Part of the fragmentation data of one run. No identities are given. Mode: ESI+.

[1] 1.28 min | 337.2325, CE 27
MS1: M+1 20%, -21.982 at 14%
strong (>30%): 337.232
weak (<5%): 337.281 337.184

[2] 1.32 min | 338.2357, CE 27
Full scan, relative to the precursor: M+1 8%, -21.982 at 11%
strong (>30%): 338.236
weak (<5%): 320.256 240.194 222.184 99.080 97.101 81.069

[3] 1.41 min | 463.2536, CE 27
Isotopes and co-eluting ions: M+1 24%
strong (>30%): 463.254 360.026 359.026
medium (5-30%): 430.086 342.016 341.015 322.243 167.054 149.044 91.057
weak (<5%): 343.994 275.198 150.043

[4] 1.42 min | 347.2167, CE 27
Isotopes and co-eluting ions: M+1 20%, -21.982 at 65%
strong (>30%): 347.217
weak (<5%): 297.146 264.962 233.152 232.093 149.132 144.097 109.100 101.058 95.085

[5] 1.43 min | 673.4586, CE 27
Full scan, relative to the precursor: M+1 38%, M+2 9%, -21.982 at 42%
strong (>30%): 359.214
weak (<5%): 337.232

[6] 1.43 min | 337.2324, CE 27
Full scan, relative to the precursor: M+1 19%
strong (>30%): 337.232
weak (<5%): 337.281 337.194 337.184

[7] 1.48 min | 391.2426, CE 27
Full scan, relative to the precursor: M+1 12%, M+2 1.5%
strong (>30%): 391.243
weak (<5%): 317.206 149.022

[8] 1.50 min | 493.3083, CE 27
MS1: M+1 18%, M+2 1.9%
strong (>30%): 184.072
medium (5-30%): 185.075

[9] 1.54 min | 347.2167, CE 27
strong (>30%): 285.296
medium (5-30%): 347.217 329.322 284.293
weak (<5%): 88.075

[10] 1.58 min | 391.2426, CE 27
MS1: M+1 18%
strong (>30%): 391.243
weak (<5%): 329.322 317.206 285.296 149.022

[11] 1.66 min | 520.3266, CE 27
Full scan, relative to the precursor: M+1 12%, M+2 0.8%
strong (>30%): 185.075 184.072
medium (5-30%): 186.076

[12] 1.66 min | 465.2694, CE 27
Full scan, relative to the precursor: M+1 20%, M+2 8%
strong (>30%): 465.269
medium (5-30%): 362.024 361.024
weak (<5%): 448.240 442.082 432.082 430.436 360.027 344.013 311.255 184.072 176.216 149.044 91.057

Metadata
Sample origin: Helicoverpa armigera
Instrument: Thermo Fusion Tribrid Orbitrap
Run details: medium: artificial diet; method: positive mode; treatment: artificial diet with rCanPI-7 protease inhibitor; material: whole larvae; time: late response (48 h); sample source: Late
Project: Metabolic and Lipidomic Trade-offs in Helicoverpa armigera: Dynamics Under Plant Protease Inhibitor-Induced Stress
